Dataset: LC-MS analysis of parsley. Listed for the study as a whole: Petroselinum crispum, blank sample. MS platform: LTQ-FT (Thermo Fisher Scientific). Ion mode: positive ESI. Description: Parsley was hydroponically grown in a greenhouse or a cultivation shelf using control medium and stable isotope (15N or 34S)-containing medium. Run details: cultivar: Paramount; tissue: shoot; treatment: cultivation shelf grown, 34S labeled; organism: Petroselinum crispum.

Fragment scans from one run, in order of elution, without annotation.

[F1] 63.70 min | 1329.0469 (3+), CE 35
[1028.5193, 10]
[1129.0458, 9]
[1216.8010, 15]
[1240.7068, 12]
[1358.5165, 28]
[1371.6514, 77]
[1372.6060, 38]
[1408.0760, 9]
[1420.7455, 13]
[1421.5721, 39]
[1464.6438, 21]
[1477.7072, 73]
[1478.3890, 39]
[1479.0055, 11]
[1605.9762, 24]
[1606.6616, 14]
[1619.2982, 100]
[1620.1271, 73]

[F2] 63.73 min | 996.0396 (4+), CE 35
[775.6046, 13]
[810.9210, 10]
[815.1646, 12]
[878.2091, 21]
[908.7402, 38]
[909.9792, 93]
[914.8997, 11]
[937.3125, 12]
[978.6548, 14]
[982.5382, 21]
[1071.3999, 15]
[1081.3550, 100]
[1130.6821, 36]
[1214.7905, 11]
[1215.5369, 32]
[1216.1586, 11]
[1217.1692, 25]
[1370.7277, 22]

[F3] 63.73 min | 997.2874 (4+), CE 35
[775.6913, 25]
[860.2440, 19]
[860.8695, 17]
[910.2489, 72]
[911.1444, 15]
[915.0001, 41]
[976.4978, 14]
[1071.0262, 13]
[1082.0625, 37]
[1082.8256, 100]
[1131.9424, 54]
[1132.5825, 24]
[1188.9597, 14]
[1216.9777, 57]
[1217.8512, 24]
[1240.4901, 15]
[1241.4919, 12]
[1371.7150, 15]

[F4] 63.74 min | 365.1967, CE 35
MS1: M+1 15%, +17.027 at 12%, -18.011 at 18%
[203.0576, 4]
[277.7076, 2]
[346.6505, 17]
[347.2519, 100]
[355.9550, 3]

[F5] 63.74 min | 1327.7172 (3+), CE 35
[1217.4905, 11]
[1222.4517, 7]
[1358.2356, 14]
[1371.2356, 25]
[1371.8711, 44]
[1372.5193, 27]
[1408.0922, 9]
[1421.1667, 28]
[1422.1337, 20]
[1464.2987, 18]
[1465.0663, 8]
[1477.6503, 60]
[1478.5144, 40]
[1605.7722, 17]
[1606.5380, 13]
[1618.6921, 7]
[1619.5745, 100]
[1620.5677, 17]

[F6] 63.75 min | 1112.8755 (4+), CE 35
[591.9003, 7]
[639.6428, 4]
[648.3854, 20]
[649.1028, 5]
[695.8540, 4]
[705.0426, 44]
[737.9248, 3]
[859.7504, 10]
[1013.5862, 31]
[1051.3127, 6]
[1295.7775, 5]
[1364.7109, 9]
[1365.3827, 11]
[1408.7806, 15]
[1409.7753, 4]
[1519.3857, 100]
[1520.1909, 66]
[1576.2440, 8]

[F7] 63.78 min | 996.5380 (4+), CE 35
[775.2974, 12]
[804.0287, 16]
[804.9407, 6]
[859.7681, 9]
[860.4572, 18]
[909.7719, 62]
[910.5293, 16]
[914.7130, 30]
[975.9535, 10]
[1008.5482, 13]
[1082.0215, 100]
[1082.9435, 14]
[1130.9956, 15]
[1131.7168, 60]
[1188.1709, 33]
[1216.5598, 59]
[1240.6182, 14]
[1371.2762, 15]

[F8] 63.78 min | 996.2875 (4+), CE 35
[860.4272, 72]
[886.7111, 19]
[909.9984, 37]
[914.1029, 70]
[946.4536, 24]
[975.2289, 27]
[1080.5254, 29]
[1081.4496, 100]
[1082.1984, 37]
[1130.8354, 98]
[1132.1399, 19]
[1187.4475, 29]
[1188.6536, 19]
[1215.6813, 74]
[1216.7307, 50]
[1239.7266, 27]
[1240.5977, 22]
[1371.8931, 21]

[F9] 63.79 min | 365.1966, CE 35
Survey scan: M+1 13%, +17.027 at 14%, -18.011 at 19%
[347.0712, 100]

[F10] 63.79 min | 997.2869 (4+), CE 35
[775.7012, 38]
[804.1113, 19]
[860.6770, 35]
[909.8839, 24]
[910.5856, 82]
[914.9536, 54]
[976.5793, 23]
[1009.0166, 23]
[1071.0906, 20]
[1082.0527, 38]
[1082.7104, 100]
[1083.3984, 43]
[1132.2002, 94]
[1188.9763, 36]
[1216.9276, 46]
[1217.6873, 23]
[1240.5159, 20]
[1371.6731, 19]

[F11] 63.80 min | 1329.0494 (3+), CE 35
[1028.4556, 10]
[1216.9948, 17]
[1222.5355, 9]
[1240.6306, 11]
[1358.2544, 16]
[1370.9965, 12]
[1371.7079, 85]
[1372.5549, 40]
[1421.1368, 38]
[1422.0790, 27]
[1464.6193, 36]
[1477.6921, 76]
[1478.4506, 56]
[1605.6682, 25]
[1606.4196, 18]
[1619.2789, 100]
[1620.0964, 87]
[1692.9452, 13]

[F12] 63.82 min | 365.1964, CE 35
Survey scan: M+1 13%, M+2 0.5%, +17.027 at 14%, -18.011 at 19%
[203.0682, 3]
[329.3525, 4]
[347.1603, 100]

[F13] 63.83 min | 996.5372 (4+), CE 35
[775.5291, 8]
[803.9147, 23]
[860.3467, 42]
[909.2340, 22]
[909.9457, 44]
[914.4316, 33]
[915.3563, 20]
[1008.7263, 18]
[1080.3301, 12]
[1081.4258, 28]
[1082.2744, 100]
[1131.0444, 31]
[1131.7883, 56]
[1188.0299, 21]
[1216.0747, 21]
[1216.7832, 39]
[1240.6260, 24]
[1371.3365, 16]

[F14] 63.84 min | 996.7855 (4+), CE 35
[775.5660, 19]
[804.0137, 19]
[860.3290, 18]
[861.0631, 15]
[909.4554, 10]
[910.0579, 47]
[914.6832, 31]
[983.4137, 7]
[1008.6572, 14]
[1081.4365, 16]
[1082.1653, 100]
[1082.9766, 23]
[1131.4242, 46]
[1132.3215, 30]
[1188.5778, 15]
[1216.7546, 70]
[1240.6926, 14]
[1371.5303, 23]

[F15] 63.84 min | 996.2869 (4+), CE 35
[725.6566, 23]
[794.7172, 11]
[860.3392, 34]
[909.7419, 60]
[913.8879, 17]
[914.7682, 25]
[988.3165, 12]
[1081.1804, 78]
[1082.0408, 100]
[1130.9650, 41]
[1131.5957, 16]
[1187.1987, 12]
[1188.1904, 28]
[1215.7458, 98]
[1216.6930, 72]
[1217.3071, 16]
[1240.7327, 18]
[1370.7511, 38]

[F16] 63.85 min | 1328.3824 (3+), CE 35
[1028.4702, 10]
[1128.9785, 10]
[1217.1605, 17]
[1222.5498, 12]
[1240.5105, 18]
[1371.1914, 67]
[1371.8907, 69]
[1420.7655, 40]
[1421.4987, 25]
[1463.7340, 12]
[1477.2039, 76]
[1478.1089, 74]
[1605.7163, 11]
[1618.1423, 17]
[1618.8358, 79]
[1619.5020, 100]
[1692.4163, 10]
[1750.2064, 9]

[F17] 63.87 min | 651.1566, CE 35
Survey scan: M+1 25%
[271.0993, 100]
[403.2823, 2]
[433.1962, 5]
[475.1811, 3]
[519.2556, 67]
[565.1965, 6]

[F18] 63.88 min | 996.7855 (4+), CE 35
[775.5129, 25]
[804.0098, 13]
[860.6465, 33]
[908.9479, 13]
[910.1312, 100]
[914.5542, 42]
[915.2689, 8]
[1081.5258, 23]
[1082.1277, 98]
[1082.7759, 38]
[1131.6196, 47]
[1132.2742, 27]
[1188.3257, 36]
[1216.4819, 32]
[1217.1794, 34]
[1240.4547, 10]
[1371.3805, 9]
[1372.0106, 15]

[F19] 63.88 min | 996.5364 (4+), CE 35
[775.4368, 25]
[803.9830, 15]
[860.0344, 29]
[860.9714, 12]
[909.9846, 49]
[914.4735, 24]
[974.3809, 14]
[1081.5540, 29]
[1082.3875, 100]
[1130.9976, 47]
[1131.7766, 58]
[1188.1707, 17]
[1216.1058, 36]
[1216.7920, 29]
[1217.5408, 9]
[1240.6318, 15]
[1371.0553, 16]
[1372.0233, 10]

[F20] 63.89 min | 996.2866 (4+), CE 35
[774.4391, 19]
[775.1799, 30]
[909.9369, 43]
[911.5970, 22]
[914.5171, 43]
[1081.1818, 100]
[1081.9015, 48]
[1082.5602, 46]
[1131.0717, 60]
[1131.8644, 48]
[1158.0573, 18]
[1187.1318, 41]
[1187.9680, 18]
[1215.7715, 59]
[1216.9355, 51]
[1238.7423, 21]
[1370.4264, 46]
[1371.8005, 30]

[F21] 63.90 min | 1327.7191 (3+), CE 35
[1010.4685, 5]
[1028.4366, 6]
[1216.8953, 6]
[1222.4709, 6]
[1240.5381, 12]
[1371.1409, 42]
[1371.8652, 33]
[1420.6471, 19]
[1421.3650, 20]
[1463.3688, 6]
[1477.2555, 54]
[1478.0042, 32]
[1478.9393, 6]
[1605.3416, 10]
[1618.2286, 11]
[1619.3002, 100]
[1692.3353, 5]
[1693.0222, 6]

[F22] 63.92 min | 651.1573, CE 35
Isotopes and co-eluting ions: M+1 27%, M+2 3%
[271.0697, 100]
[403.1593, 2]
[433.1077, 5]
[475.1439, 3]
[519.2652, 66]
[565.1440, 5]

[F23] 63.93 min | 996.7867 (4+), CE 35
[775.2930, 16]
[803.8436, 19]
[860.5532, 29]
[910.1439, 73]
[914.5758, 37]
[975.7719, 12]
[1008.5679, 9]
[1079.8876, 8]
[1082.1199, 100]
[1082.7936, 43]
[1131.6890, 42]
[1132.4087, 19]
[1188.3826, 29]
[1216.7480, 52]
[1217.4329, 15]
[1240.5280, 27]
[1371.1677, 7]
[1371.8412, 16]

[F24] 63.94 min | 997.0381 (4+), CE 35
[775.5775, 20]
[804.1586, 12]
[860.3411, 14]
[861.1091, 30]
[910.1079, 100]
[914.8778, 28]
[1008.9453, 17]
[1070.8633, 17]
[1082.0552, 59]
[1082.7358, 89]
[1131.9312, 78]
[1132.7480, 10]
[1158.1407, 9]
[1188.5261, 34]
[1216.6121, 34]
[1217.4155, 24]
[1240.8848, 10]
[1371.6989, 18]

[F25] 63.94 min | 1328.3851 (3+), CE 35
[1010.5073, 7]
[1028.5540, 12]
[1128.6027, 7]
[1216.6138, 9]
[1222.5994, 10]
[1240.5964, 15]
[1358.1289, 7]
[1370.6606, 20]
[1371.5988, 100]
[1420.6937, 34]
[1421.3978, 30]
[1477.1385, 59]
[1478.0072, 72]
[1606.1729, 10]
[1618.3243, 20]
[1619.0273, 94]
[1619.7211, 70]
[1692.6489, 11]

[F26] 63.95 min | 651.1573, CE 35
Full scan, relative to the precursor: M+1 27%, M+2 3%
[271.0688, 100]
[272.1033, 32]
[403.1525, 2]
[433.1494, 2]
[475.2708, 3]
[519.1727, 61]
[520.1807, 34]
[565.1735, 6]
[566.1644, 4]

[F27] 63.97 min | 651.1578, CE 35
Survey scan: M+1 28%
[271.0728, 100]
[403.1794, 3]
[433.2153, 5]
[475.1517, 3]
[519.2331, 68]
[565.2301, 6]

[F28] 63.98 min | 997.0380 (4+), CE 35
[775.3230, 23]
[804.0110, 24]
[860.6182, 43]
[910.1323, 74]
[911.1528, 12]
[914.8616, 38]
[1008.9862, 12]
[1070.8787, 9]
[1081.9353, 60]
[1082.6969, 100]
[1131.4580, 43]
[1132.1895, 63]
[1188.4773, 32]
[1216.9185, 57]
[1217.8536, 12]
[1240.4840, 14]
[1241.6958, 11]
[1371.6694, 30]

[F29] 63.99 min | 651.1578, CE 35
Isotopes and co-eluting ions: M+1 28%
[271.0943, 100]
[272.0877, 34]
[403.1362, 3]
[434.1577, 3]
[475.1645, 4]
[519.1381, 63]
[520.2220, 33]
[565.0948, 6]
[566.1975, 3]
[633.2837, 3]

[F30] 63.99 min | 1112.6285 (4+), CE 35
[592.0115, 2]
[639.6810, 5]
[648.4782, 9]
[696.1405, 5]
[704.9390, 23]
[705.5808, 2]
[859.7117, 9]
[1013.4994, 16]
[1094.4004, 2]
[1295.7860, 3]
[1364.0555, 3]
[1364.8320, 7]
[1365.5190, 3]
[1408.6382, 6]
[1409.8776, 3]
[1518.6573, 7]
[1519.6396, 100]
[1576.2161, 8]

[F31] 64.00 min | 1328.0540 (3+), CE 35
[1028.4716, 7]
[1128.5397, 13]
[1216.7308, 8]
[1222.2509, 8]
[1240.5493, 11]
[1249.6201, 6]
[1370.5631, 32]
[1371.4554, 76]
[1372.3678, 6]
[1420.8807, 35]
[1463.1198, 6]
[1476.4404, 22]
[1477.4414, 65]
[1478.3922, 7]
[1605.1000, 7]
[1618.1532, 34]
[1619.1748, 100]
[1692.5585, 8]

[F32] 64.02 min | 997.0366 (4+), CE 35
[775.2076, 9]
[776.0165, 7]
[803.9756, 5]
[858.0344, 5]
[860.6409, 42]
[909.8412, 23]
[910.5482, 34]
[914.8534, 30]
[1079.6417, 5]
[1082.3740, 100]
[1083.2720, 17]
[1131.9147, 76]
[1133.0247, 9]
[1141.2931, 5]
[1188.4374, 27]
[1217.0813, 44]
[1240.6089, 13]
[1371.6277, 20]

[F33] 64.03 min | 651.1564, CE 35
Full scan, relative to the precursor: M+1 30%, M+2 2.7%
[271.1247, 100]
[272.0942, 24]
[433.1747, 4]
[475.2618, 3]
[519.1284, 56]
[520.1282, 31]
[565.1420, 5]
[566.2454, 3]
[633.4321, 3]

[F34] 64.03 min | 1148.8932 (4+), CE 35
[770.5967, 7]
[827.0634, 25]
[867.8490, 10]
[876.5209, 23]
[905.0699, 7]
[925.9419, 15]
[926.7985, 10]
[952.8174, 7]
[961.7740, 73]
[1334.6229, 29]
[1335.4872, 100]
[1370.9633, 47]
[1420.3196, 26]
[1421.0787, 12]
[1469.4205, 12]
[1470.3008, 9]
[1526.1731, 7]
[1526.8568, 12]

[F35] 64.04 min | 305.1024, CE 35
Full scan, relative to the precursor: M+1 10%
[202.9738, 100]

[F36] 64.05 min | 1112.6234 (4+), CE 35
[631.0267, 3]
[648.3457, 11]
[690.7950, 3]
[695.9374, 3]
[704.8254, 24]
[705.4664, 10]
[753.7350, 3]
[860.3372, 4]
[1013.3669, 20]
[1015.4768, 3]
[1035.6979, 3]
[1364.9961, 5]
[1408.8683, 10]
[1414.6074, 3]
[1518.7111, 23]
[1519.5940, 100]
[1520.4789, 5]
[1575.5912, 3]

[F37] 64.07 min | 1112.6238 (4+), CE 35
[639.4349, 3]
[648.3774, 11]
[687.3702, 5]
[704.9419, 24]
[705.8905, 3]
[1013.1782, 17]
[1013.9385, 4]
[1046.1674, 3]
[1365.2010, 6]
[1408.9198, 9]
[1486.5726, 4]
[1518.8345, 30]
[1519.6051, 100]
[1550.2473, 2]
[1576.4941, 4]

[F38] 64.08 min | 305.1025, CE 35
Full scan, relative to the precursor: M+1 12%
[202.9881, 100]

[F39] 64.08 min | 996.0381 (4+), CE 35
[465.0908, 15]
[803.8789, 36]
[843.9403, 18]
[860.5582, 18]
[908.9843, 78]
[910.4388, 15]
[914.2483, 45]
[938.2286, 33]
[974.7726, 30]
[1081.4546, 100]
[1082.4696, 22]
[1130.6625, 53]
[1131.7412, 21]
[1141.5417, 15]
[1188.2408, 18]
[1216.1274, 19]
[1239.9158, 19]
[1240.8201, 24]

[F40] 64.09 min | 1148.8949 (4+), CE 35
[687.5219, 10]
[818.4426, 9]
[826.9659, 22]
[867.6194, 20]
[876.5430, 57]
[926.0916, 79]
[961.7632, 74]
[1308.3666, 9]
[1334.9530, 43]
[1335.6464, 100]
[1369.7087, 10]
[1371.0287, 63]
[1420.1895, 70]
[1420.9688, 17]
[1469.7731, 33]
[1526.1896, 14]
[1582.8752, 9]
[1609.6947, 15]

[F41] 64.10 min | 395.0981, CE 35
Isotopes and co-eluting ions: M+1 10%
[119.0163, 4]
[127.0572, 3]
[146.9816, 100]
[165.0777, 3]
[291.1728, 15]
[377.3665, 29]

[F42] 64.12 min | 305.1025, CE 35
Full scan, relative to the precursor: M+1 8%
[202.9798, 100]

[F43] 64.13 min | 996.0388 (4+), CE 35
[480.1601, 11]
[683.5087, 16]
[692.4087, 10]
[857.4634, 18]
[859.6876, 40]
[860.5088, 29]
[901.2102, 20]
[908.9026, 10]
[913.6863, 15]
[954.4641, 11]
[965.5476, 11]
[986.6284, 18]
[1081.4650, 100]
[1082.1821, 27]
[1130.7527, 22]
[1131.4061, 20]
[1215.9160, 23]
[1371.1033, 15]

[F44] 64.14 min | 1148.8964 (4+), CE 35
[623.4368, 9]
[687.5666, 10]
[827.0696, 35]
[853.8708, 12]
[876.5286, 39]
[926.1373, 50]
[939.1461, 15]
[961.6448, 78]
[1334.7235, 32]
[1335.3671, 100]
[1336.2031, 31]
[1358.0562, 15]
[1370.8521, 59]
[1420.2526, 72]
[1469.5016, 10]
[1470.3710, 18]
[1526.4161, 17]
[1609.3722, 10]

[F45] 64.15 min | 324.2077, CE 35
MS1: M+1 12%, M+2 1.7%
[212.1576, 3]
[268.1575, 100]

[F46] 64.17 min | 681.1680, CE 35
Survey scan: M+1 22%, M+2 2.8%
[258.1616, 6]
[286.1377, 11]
[301.1049, 100]
[463.1616, 2]
[531.3277, 3]
[549.1954, 53]
[595.3011, 8]
[662.4056, 2]
[663.4235, 2]

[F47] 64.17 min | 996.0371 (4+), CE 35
[619.3833, 26]
[620.2573, 24]
[803.7976, 25]
[859.5089, 32]
[860.3751, 37]
[864.4495, 28]
[909.8793, 100]
[914.1040, 19]
[914.7362, 18]
[1081.1050, 71]
[1082.0225, 42]
[1130.6300, 52]
[1149.4905, 21]
[1216.9729, 62]
[1218.7869, 24]
[1357.3474, 24]
[1370.3315, 53]
[1439.5951, 18]

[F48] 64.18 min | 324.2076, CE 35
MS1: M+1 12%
[212.0893, 3]
[268.1571, 100]

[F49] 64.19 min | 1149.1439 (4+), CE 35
[687.7291, 7]
[827.0231, 18]
[876.4916, 25]
[877.2035, 19]
[904.9619, 8]
[926.1777, 41]
[961.7963, 82]
[1335.1915, 100]
[1336.0651, 72]
[1358.0614, 8]
[1370.7286, 41]
[1371.4614, 17]
[1420.5548, 47]
[1470.0094, 23]
[1526.3575, 17]
[1526.9784, 8]
[1609.6505, 8]
[1673.6556, 7]

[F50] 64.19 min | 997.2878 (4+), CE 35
[775.7968, 24]
[803.8993, 11]
[860.7041, 28]
[910.2593, 87]
[910.9895, 31]
[915.0532, 73]
[1071.1840, 11]
[1082.4281, 100]
[1083.2146, 56]
[1131.4558, 16]
[1132.1523, 21]
[1132.7837, 45]
[1188.8115, 27]
[1216.8608, 34]
[1217.5203, 34]
[1218.1909, 25]
[1240.5652, 11]
[1372.1277, 14]

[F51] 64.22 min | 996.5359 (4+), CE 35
[803.4905, 22]
[860.5679, 25]
[909.0316, 19]
[910.0586, 83]
[914.0623, 32]
[914.9298, 24]
[936.1602, 18]
[1028.5302, 16]
[1081.2761, 48]
[1082.0992, 97]
[1082.9927, 43]
[1131.5957, 100]
[1132.2363, 37]
[1188.1814, 45]
[1216.0005, 35]
[1216.7314, 35]
[1240.6543, 38]
[1371.3571, 20]

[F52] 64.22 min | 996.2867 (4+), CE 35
[774.4286, 26]
[775.2821, 25]
[825.2316, 17]
[833.4274, 18]
[860.4796, 44]
[909.8486, 63]
[914.6268, 42]
[1007.7349, 21]
[1081.3541, 100]
[1082.2932, 31]
[1130.9551, 25]
[1131.7788, 36]
[1187.3143, 18]
[1215.8367, 32]
[1216.8992, 22]
[1217.7687, 22]
[1240.4565, 25]
[1370.2415, 39]

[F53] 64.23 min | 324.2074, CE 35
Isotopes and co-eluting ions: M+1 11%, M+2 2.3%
[212.1062, 3]
[268.1631, 100]

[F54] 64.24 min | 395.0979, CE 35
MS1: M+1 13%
[118.9684, 4]
[146.9211, 100]
[164.9524, 7]
[291.1943, 12]
[309.2072, 3]
[377.3343, 24]

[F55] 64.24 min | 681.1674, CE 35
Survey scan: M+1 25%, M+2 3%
[258.1433, 2]
[286.1898, 10]
[301.1238, 100]
[463.2197, 4]
[531.2667, 2]
[549.1236, 52]
[595.1413, 5]
[644.6150, 2]
[649.3588, 2]
[662.3563, 2]
[663.3651, 5]

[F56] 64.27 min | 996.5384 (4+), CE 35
[611.9156, 10]
[775.6681, 32]
[860.6831, 48]
[887.1339, 9]
[909.9891, 61]
[914.6053, 43]
[976.6311, 12]
[1074.6747, 15]
[1081.4816, 37]
[1082.1963, 59]
[1082.8748, 24]
[1130.5503, 11]
[1131.4961, 100]
[1132.2964, 11]
[1187.9994, 14]
[1215.7527, 19]
[1216.9338, 32]
[1231.4548, 9]

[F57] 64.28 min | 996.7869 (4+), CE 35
[775.3984, 23]
[803.9799, 11]
[860.4867, 42]
[910.1658, 46]
[910.9373, 14]
[914.7090, 32]
[974.8268, 15]
[1082.3088, 100]
[1083.2462, 14]
[1131.5203, 25]
[1132.1410, 46]
[1187.5784, 9]
[1188.3005, 10]
[1216.0847, 9]
[1216.9285, 60]
[1240.5104, 9]
[1371.2588, 16]
[1371.9413, 23]

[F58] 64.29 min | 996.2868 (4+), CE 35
[620.0061, 25]
[775.6691, 24]
[804.0713, 35]
[809.7388, 23]
[810.4219, 26]
[860.6508, 100]
[909.6093, 29]
[910.4722, 32]
[914.7257, 46]
[977.7051, 27]
[1042.9493, 24]
[1081.4694, 42]
[1082.2871, 51]
[1130.8796, 71]
[1131.5884, 60]
[1188.0532, 33]
[1216.3317, 70]
[1216.9724, 40]

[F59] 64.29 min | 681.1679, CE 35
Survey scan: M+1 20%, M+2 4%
[258.1653, 3]
[286.1484, 9]
[301.2095, 100]
[463.2059, 3]
[505.1678, 5]
[531.1618, 2]
[549.2219, 56]
[595.2160, 6]
[662.2972, 3]
[663.2944, 4]

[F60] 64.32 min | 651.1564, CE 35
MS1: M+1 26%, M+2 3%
[271.0870, 100]
[433.1976, 5]
[475.2251, 4]
[519.2081, 65]
[565.0934, 6]

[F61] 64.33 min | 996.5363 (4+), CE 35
[775.3684, 36]
[805.6393, 21]
[859.2336, 13]
[860.3877, 69]
[909.2345, 30]
[909.9852, 84]
[914.6555, 59]
[915.5195, 15]
[1081.6754, 74]
[1082.3950, 100]
[1131.6199, 99]
[1188.1102, 16]
[1216.2776, 92]
[1216.9443, 60]
[1217.6299, 21]
[1240.4451, 19]
[1371.2460, 18]
[1372.1713, 37]

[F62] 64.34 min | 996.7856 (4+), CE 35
[775.4807, 11]
[804.1353, 25]
[860.5326, 37]
[861.4059, 6]
[910.0736, 60]
[914.6035, 32]
[1008.5056, 5]
[1071.2109, 5]
[1081.2164, 5]
[1082.3425, 100]
[1083.3655, 6]
[1131.3762, 43]
[1132.2324, 20]
[1188.2905, 27]
[1216.6194, 32]
[1217.3049, 19]
[1240.6591, 8]
[1371.4244, 8]

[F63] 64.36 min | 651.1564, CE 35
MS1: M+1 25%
[271.1390, 100]
[403.2844, 2]
[433.1471, 5]
[475.1794, 4]
[519.1635, 69]
[565.1182, 7]

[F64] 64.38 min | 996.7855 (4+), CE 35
[794.7717, 10]
[860.4303, 21]
[909.5684, 15]
[910.1927, 50]
[914.7988, 46]
[915.5800, 9]
[1008.6566, 20]
[1082.3323, 100]
[1083.2825, 10]
[1131.5249, 44]
[1132.4371, 12]
[1133.1160, 9]
[1188.3243, 16]
[1216.8425, 59]
[1222.7496, 8]
[1240.6606, 12]
[1241.2969, 8]
[1371.2710, 16]

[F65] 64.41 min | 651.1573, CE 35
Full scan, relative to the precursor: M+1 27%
[271.0660, 100]
[433.2022, 5]
[475.1959, 3]
[519.1386, 67]
[565.1931, 6]

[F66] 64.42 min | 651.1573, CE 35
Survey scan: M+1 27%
[271.0778, 100]
[272.1815, 41]
[433.1685, 2]
[434.1864, 4]
[475.2261, 4]
[476.3192, 2]
[519.1508, 62]
[520.2513, 42]
[565.0765, 5]
[566.2115, 5]
[633.4499, 2]

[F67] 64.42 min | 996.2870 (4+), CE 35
[860.1971, 35]
[908.9395, 40]
[909.9576, 63]
[910.6469, 20]
[914.8309, 26]
[929.0555, 17]
[977.5566, 24]
[978.6782, 17]
[984.0264, 18]
[1081.3646, 100]
[1082.2837, 52]
[1130.8340, 35]
[1131.7073, 40]
[1169.3101, 17]
[1187.6669, 21]
[1216.2487, 25]
[1240.5516, 19]
[1371.6750, 36]

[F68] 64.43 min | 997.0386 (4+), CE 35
[620.7308, 10]
[775.5181, 24]
[804.5886, 17]
[860.6619, 40]
[909.8805, 36]
[910.7812, 23]
[914.9182, 40]
[1008.3916, 9]
[1028.8590, 9]
[1070.3806, 11]
[1082.3971, 100]
[1083.3916, 15]
[1131.9414, 62]
[1132.7527, 17]
[1188.7981, 15]
[1216.9851, 66]
[1218.0969, 8]
[1240.6943, 10]

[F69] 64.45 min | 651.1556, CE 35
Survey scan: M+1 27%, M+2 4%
[271.1095, 100]
[272.1083, 31]
[403.3578, 2]
[433.1431, 5]
[434.1692, 3]
[475.2477, 3]
[476.2490, 2]
[519.1632, 62]
[520.1431, 35]
[565.1407, 5]
[566.3178, 3]
[633.2067, 3]
[634.3358, 2]

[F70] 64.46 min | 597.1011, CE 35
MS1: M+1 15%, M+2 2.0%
[301.1749, 9]
[302.0306, 21]
[339.3711, 8]
[389.0299, 6]
[426.3328, 5]
[433.1464, 74]
[468.1707, 6]
[472.2305, 9]
[478.8417, 11]
[499.7558, 6]
[511.3570, 7]
[551.1370, 13]
[553.1237, 100]
[565.4734, 11]
[567.4562, 6]
[578.4509, 25]
[579.3846, 37]
[581.4761, 7]

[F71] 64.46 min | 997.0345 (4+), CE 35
[571.2777, 5]
[620.8292, 7]
[775.5573, 6]
[804.7732, 5]
[860.5107, 17]
[861.1816, 16]
[910.1195, 46]
[914.8468, 21]
[1009.0714, 5]
[1028.5496, 6]
[1082.4189, 100]
[1083.4507, 12]
[1131.9698, 36]
[1187.9304, 5]
[1188.9943, 17]
[1217.2139, 42]
[1218.0737, 6]
[1371.7755, 17]

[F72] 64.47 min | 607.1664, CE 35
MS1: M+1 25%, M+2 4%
[271.1538, 100]
[475.1688, 75]
[583.8353, 2]
[588.6017, 3]
[589.4299, 3]

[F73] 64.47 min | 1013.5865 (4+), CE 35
[577.4637, 26]
[875.8774, 23]
[878.1719, 23]
[892.5267, 63]
[977.7998, 100]
[984.2339, 46]
[993.6146, 23]
[1040.8389, 35]
[1049.6045, 60]
[1050.2833, 26]
[1093.4139, 24]
[1106.1339, 57]
[1117.2043, 23]
[1133.3073, 33]
[1134.8391, 83]
[1269.4343, 26]
[1365.4869, 28]
[1571.7782, 23]

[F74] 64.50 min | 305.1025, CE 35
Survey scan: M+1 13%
[202.9681, 100]
[287.2628, 2]
